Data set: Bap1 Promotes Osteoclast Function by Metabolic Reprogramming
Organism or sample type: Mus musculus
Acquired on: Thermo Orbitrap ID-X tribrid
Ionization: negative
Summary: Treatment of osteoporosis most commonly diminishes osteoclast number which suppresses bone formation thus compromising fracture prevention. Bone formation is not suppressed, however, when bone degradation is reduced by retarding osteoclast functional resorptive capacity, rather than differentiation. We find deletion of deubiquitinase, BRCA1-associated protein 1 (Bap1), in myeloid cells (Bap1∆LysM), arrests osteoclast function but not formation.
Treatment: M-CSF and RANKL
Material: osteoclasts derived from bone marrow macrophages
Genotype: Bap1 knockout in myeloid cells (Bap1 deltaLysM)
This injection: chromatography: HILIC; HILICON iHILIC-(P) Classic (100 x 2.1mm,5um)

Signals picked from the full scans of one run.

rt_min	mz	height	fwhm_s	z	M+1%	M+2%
0.22	214.833	8.2e3	8	-	-	-
0.22	87.045	7.5e3	23	-	-	-
0.22	92.022	5.8e3	38	-	-	-
0.22	101.061	4.6e3	38	-	-	-
0.22	148.924	3.9e3	11	-	-	-
0.22	113.024	3.2e3	38	-	-	-
0.22	143.071	3.0e3	38	-	-	-
0.22	164.035	2.5e3	38	-	-	-
0.22	144.045	2.4e3	38	-	-	-
0.22	99.028	1.9e3	13	-	-	-
0.22	131.934	1.7e3	30	-	-	-
0.22	111.009	1.6e3	36	-	-	-
0.25	95.980	3.8e4	29	-	-	-
0.25	128.035	3.1e4	10	-	-	-
0.25	270.102	2.3e3	36	-	-	-
0.28	142.051	5.4e3	38	-	-	-
0.28	146.046	3.4e3	38	-	-	-
0.28	154.051	1.3e3	36	-	-	-
0.31	102.020	5.3e3	38	-	-	-
0.31	156.067	2.6e3	38	-	-	-
0.31	220.936	2.3e3	17	-	-	-
0.31	87.004	2.1e3	34	-	-	-
0.31	217.108	2.0e3	29	-	-	-
0.31	379.909	1.4e3	21	-	-	-
0.31	203.092	1.4e3	34	-	-	-
0.31	238.128	1.3e3	34	-	-	-
0.31	78.967	1.3e3	29	-	-	-
0.34	93.009	2.8e4	48	-	-	-
0.34	102.056	6.0e3	32	-	-	-
0.34	232.925	4.7e3	36	-	-	-
0.34	273.883	4.0e3	34	-	-	-
0.34	257.925	3.5e3	34	-	-	-
0.34	122.025	3.1e3	38	-	-	-
0.34	380.905	2.5e3	15	-	-	-
0.34	229.072	2.1e3	32	-	-	-
0.34	255.241	2.0e3	32	-	-	-
0.34	338.895	1.7e3	30	-	-	-
0.34	210.932	1.7e3	32	-	-	-
0.34	278.928	1.7e3	32	-	-	-
0.34	213.113	1.4e3	34	-	-	-
